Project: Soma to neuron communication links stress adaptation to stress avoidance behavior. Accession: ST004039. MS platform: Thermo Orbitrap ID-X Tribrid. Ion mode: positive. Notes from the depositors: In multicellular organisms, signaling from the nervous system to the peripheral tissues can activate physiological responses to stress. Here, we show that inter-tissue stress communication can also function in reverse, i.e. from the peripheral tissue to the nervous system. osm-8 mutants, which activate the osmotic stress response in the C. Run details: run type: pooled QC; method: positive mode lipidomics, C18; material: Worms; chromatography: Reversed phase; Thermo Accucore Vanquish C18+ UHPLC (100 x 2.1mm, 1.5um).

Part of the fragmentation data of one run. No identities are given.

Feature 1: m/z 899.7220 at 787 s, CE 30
# tall
376.739 217.135 175.890 106.884

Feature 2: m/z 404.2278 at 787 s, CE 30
# tall
362.380 210.161 91.628 81.005 72.652

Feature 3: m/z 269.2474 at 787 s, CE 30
# tall
267.457 161.049 118.162 98.414 59.464 59.322 56.016

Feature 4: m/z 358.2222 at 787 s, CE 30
# tall
353.316 338.033 332.186 314.127 304.239 303.905 240.258 188.000 170.931 139.881 64.035 63.071 60.070 50.005

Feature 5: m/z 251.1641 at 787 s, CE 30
# tall
154.781 121.441 111.666 74.672 57.245

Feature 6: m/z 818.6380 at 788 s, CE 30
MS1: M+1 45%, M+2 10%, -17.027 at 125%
# tall
184.073
# medium
760.585
# short
709.529 169.146

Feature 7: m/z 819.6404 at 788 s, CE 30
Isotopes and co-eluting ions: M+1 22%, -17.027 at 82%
# tall
637.518 184.073 146.982
# medium
761.504 615.532 395.861 331.652 192.046 185.076 124.136 86.096

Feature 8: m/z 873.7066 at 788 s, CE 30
# tall
474.963 249.909 204.167 184.074 128.898

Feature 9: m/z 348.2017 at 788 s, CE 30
# tall
204.143 68.988 57.368

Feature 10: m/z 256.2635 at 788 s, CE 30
# tall
256.264 163.736
# medium
92.166 64.764 53.469 51.490

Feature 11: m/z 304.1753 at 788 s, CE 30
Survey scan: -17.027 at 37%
# tall
290.890 219.268 201.993 196.134 181.081 164.144 156.969 117.095 115.150 113.128 113.058 81.950 60.059 55.891

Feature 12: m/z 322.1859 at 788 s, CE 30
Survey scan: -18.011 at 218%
# tall
296.311 125.941 75.337 54.042

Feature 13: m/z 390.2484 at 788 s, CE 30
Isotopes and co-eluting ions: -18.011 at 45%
# tall
149.023
# medium
167.034 62.621 60.455 52.506

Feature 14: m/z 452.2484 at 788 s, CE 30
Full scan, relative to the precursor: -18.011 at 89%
# tall
290.626 271.737 188.230 173.770 137.263 125.980 119.627 105.500 80.613 58.502

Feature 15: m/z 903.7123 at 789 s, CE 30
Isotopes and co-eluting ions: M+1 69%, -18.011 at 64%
# tall
184.073
# medium
786.602 504.345 301.014 300.015
# short
535.142 522.477 183.029

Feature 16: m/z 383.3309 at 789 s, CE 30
# tall
383.331
# medium
251.442 179.476 134.485 73.837 67.863 50.998

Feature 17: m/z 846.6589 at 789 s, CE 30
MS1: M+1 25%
# tall
184.074
# medium
541.019 339.233 244.149 224.806 209.229 198.772 178.189 173.784 146.981

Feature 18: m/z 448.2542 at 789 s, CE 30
# tall
299.107 289.784 289.221 184.818 88.112

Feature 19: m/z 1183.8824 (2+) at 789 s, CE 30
# tall
593.305 461.083 184.073

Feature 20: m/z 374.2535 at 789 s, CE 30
# tall
309.855 287.407 214.602 214.468 120.322 117.444 116.268 91.390 63.469 50.155

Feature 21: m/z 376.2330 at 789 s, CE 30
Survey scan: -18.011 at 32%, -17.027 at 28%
# tall
301.239 189.164 141.774 102.652 88.112 67.781

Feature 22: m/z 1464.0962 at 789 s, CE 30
# tall
184.073
# medium
165.237

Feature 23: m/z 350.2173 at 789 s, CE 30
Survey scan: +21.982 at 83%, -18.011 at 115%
# tall
229.218 174.344 71.687 60.442

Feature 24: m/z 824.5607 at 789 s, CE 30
# tall
184.073
# short
185.077

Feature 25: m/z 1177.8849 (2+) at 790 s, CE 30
# tall
184.073
# medium
1109.595 808.588 786.591 504.346 446.081 420.315

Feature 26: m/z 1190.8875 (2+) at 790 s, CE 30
# tall
184.073
# medium
2255.359 1049.742 951.239 809.585 808.582 787.592 786.604 750.493 749.511 625.524 603.542 504.346 254.073

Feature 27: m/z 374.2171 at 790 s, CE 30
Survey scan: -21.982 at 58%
# tall
93.583 80.149 65.614 56.052

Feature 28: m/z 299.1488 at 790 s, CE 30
# tall
194.271 165.458 148.417 147.824 134.050 73.917 56.231

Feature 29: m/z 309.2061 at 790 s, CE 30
# tall
172.292 159.841 121.557 114.234 98.832

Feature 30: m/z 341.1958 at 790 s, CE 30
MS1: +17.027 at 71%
# tall
109.553 93.590 86.087

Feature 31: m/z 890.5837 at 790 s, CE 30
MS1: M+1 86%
# tall
808.585 749.518 625.517 184.073 146.982 106.111

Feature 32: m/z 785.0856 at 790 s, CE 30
# tall
184.073
# short
146.982 86.096

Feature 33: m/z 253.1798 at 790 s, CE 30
# tall
113.781 68.978 60.530 51.898

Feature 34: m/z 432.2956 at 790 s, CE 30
# tall
353.386 307.622 135.439 104.868 80.038 79.241 50.784

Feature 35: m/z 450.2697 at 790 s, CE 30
# tall
443.790 241.546 231.001 192.096 99.500 91.418 70.608

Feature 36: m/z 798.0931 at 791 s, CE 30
# tall
184.073
# short
86.096

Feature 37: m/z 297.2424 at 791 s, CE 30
# tall
203.233 195.129 152.771 149.512 139.634 98.983 84.305 64.828 62.593

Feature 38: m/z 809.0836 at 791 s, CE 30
# tall
749.509 625.516 146.982
# medium
750.512 626.520 604.539 603.535 467.254 86.096
# short
265.253 184.073 95.085

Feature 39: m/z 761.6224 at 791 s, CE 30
# tall
184.073
# medium
185.077

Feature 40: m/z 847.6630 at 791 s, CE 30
# tall
184.073
# medium
781.248 617.779 540.293 362.273 186.077 185.076 146.981 124.162

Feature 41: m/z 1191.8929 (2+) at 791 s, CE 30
# tall
184.073
# medium
1081.341 810.576 808.583 786.597 750.496 749.513 625.519 604.540 518.011 504.343 253.874

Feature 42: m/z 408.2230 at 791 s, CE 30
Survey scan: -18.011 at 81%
# tall
317.408 280.886 119.709 79.568 56.997 55.647

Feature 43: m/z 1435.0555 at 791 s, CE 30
# tall
563.509 536.976 264.558

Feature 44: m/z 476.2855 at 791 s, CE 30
# tall
305.523 215.994 181.510 150.325 148.109 142.685 136.161 58.775 54.799

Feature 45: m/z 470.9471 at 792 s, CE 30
# tall
184.546 92.557

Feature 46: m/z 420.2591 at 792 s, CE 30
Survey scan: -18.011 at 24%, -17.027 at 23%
# tall
336.668 328.007 126.054 55.982

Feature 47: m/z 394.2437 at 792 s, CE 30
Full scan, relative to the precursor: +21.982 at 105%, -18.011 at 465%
# tall
133.086 80.676 78.752 75.534 72.498 58.019 55.409

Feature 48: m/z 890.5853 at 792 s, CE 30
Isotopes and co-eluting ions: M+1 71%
# tall
861.560 582.392 184.074 146.982 120.161

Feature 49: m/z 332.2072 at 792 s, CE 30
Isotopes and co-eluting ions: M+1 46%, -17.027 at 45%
# tall
318.674 53.178

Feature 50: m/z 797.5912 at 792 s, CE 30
# tall
184.073
# short
146.982 86.096

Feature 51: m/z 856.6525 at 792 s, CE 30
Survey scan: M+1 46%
# tall
184.073
# medium
798.620 313.908 313.862

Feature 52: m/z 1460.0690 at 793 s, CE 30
# tall
589.521
# medium
1089.640 802.590 444.938 292.274

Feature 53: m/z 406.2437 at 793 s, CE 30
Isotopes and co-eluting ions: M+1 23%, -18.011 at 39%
# tall
183.735 158.871 144.021 100.754 99.655 98.316 61.437 56.519 56.499

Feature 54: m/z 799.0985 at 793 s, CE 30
# tall
184.073
# short
185.076 86.096

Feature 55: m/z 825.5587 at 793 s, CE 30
# tall
184.073
# medium
185.077

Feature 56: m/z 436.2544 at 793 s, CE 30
# tall
308.049 149.499 149.024 123.157 80.302

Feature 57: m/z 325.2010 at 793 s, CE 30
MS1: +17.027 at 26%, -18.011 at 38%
# tall
293.029 115.798 103.892 52.301

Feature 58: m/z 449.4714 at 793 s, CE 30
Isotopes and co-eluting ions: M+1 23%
# tall
333.106 292.983 288.150 168.867 109.101 83.085

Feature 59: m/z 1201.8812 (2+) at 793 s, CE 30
# tall
809.584 808.583 749.511 625.517
# medium
750.519 640.274 626.518 603.533 199.114

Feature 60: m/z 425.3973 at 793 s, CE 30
# tall
345.268 81.018 76.316 67.026 61.362 56.635 54.230 52.150

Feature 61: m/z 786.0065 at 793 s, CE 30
# tall
184.073

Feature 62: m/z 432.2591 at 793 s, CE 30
# tall
333.118 314.671 225.793 89.863 88.112 85.898

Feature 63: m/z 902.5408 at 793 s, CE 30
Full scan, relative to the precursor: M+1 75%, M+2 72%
# tall
504.344 300.015 184.074
# medium
401.181 362.199 157.139

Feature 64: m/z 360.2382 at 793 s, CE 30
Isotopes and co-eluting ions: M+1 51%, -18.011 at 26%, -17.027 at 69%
# tall
278.944 270.638 96.728 69.283

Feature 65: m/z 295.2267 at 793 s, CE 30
# tall
209.961 147.811 123.080 88.942

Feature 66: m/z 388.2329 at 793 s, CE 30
# tall
153.023 150.180 88.112 62.065

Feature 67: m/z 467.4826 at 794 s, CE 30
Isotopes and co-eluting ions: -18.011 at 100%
# tall
407.002 386.230 73.090 72.073

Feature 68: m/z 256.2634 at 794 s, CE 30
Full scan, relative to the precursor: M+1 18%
# tall
256.263
# medium
118.130 111.080 70.922

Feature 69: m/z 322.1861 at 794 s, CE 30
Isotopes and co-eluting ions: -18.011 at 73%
# tall
299.616 252.244 187.594 155.663 80.519

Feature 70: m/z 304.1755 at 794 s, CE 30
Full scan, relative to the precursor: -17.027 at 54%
# tall
181.017 178.733 83.547 72.849 63.070 55.700 54.493

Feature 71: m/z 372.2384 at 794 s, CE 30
# tall
299.486 217.538 214.596 174.946 123.398 107.036 88.836 78.471 77.294 62.304 55.130

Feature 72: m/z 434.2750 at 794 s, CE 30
# tall
223.051 215.046 152.050 89.691

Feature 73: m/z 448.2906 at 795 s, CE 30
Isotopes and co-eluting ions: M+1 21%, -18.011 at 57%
# tall
200.786 114.919 88.112 86.735 80.642

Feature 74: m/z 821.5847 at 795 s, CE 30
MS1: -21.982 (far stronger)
# tall
184.073
# medium
762.506 638.524 146.981
# short
821.593 637.516 616.546 605.550 86.096

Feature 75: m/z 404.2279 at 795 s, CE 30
# tall
370.243 115.061 97.943 88.112 66.947

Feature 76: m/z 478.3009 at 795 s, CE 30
# tall
309.397 137.090 114.483 88.112 69.724 52.458
# medium
121.870

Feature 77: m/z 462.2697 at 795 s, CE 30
# tall
99.725 94.012 83.372 59.634 50.514

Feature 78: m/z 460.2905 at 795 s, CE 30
# tall
354.007 176.930 167.933 159.065 88.112

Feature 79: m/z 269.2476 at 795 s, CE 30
# tall
229.528 186.991 123.117 84.370 64.277

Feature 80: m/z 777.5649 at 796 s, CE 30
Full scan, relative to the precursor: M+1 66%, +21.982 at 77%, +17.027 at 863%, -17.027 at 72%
# tall
605.552 408.164 265.255 247.242 184.074

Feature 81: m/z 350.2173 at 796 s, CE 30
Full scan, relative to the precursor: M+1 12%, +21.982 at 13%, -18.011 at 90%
# tall
222.521 177.850 99.272 75.280 68.105

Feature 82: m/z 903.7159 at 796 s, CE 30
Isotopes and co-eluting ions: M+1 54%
# tall
184.073
# medium
786.605 505.350 504.347 301.013 300.013
# short
232.959

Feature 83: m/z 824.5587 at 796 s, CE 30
# tall
184.073

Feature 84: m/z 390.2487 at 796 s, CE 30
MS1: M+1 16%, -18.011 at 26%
# tall
149.023
# medium
213.873 167.035 158.126 141.951 88.112

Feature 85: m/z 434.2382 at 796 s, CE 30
# tall
407.673 384.095 354.371 190.117 144.117

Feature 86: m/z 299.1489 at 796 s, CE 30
# tall
149.009 130.916 124.839 120.849

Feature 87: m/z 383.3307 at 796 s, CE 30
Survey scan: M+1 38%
# tall
383.334
# medium
346.494 77.556

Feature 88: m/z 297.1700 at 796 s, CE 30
# tall
292.390 257.307 240.348 146.326 119.656 104.761 87.238 62.315

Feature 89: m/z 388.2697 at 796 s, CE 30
# tall
252.160 174.371 88.112 54.944 51.133 50.785

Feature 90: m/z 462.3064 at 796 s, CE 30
# tall
335.299 297.231 175.097 67.055

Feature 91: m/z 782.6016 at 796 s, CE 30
# tall
723.492 599.502 577.516 184.073 146.982 86.096
# medium
724.502 600.509
# short
521.781 90.033
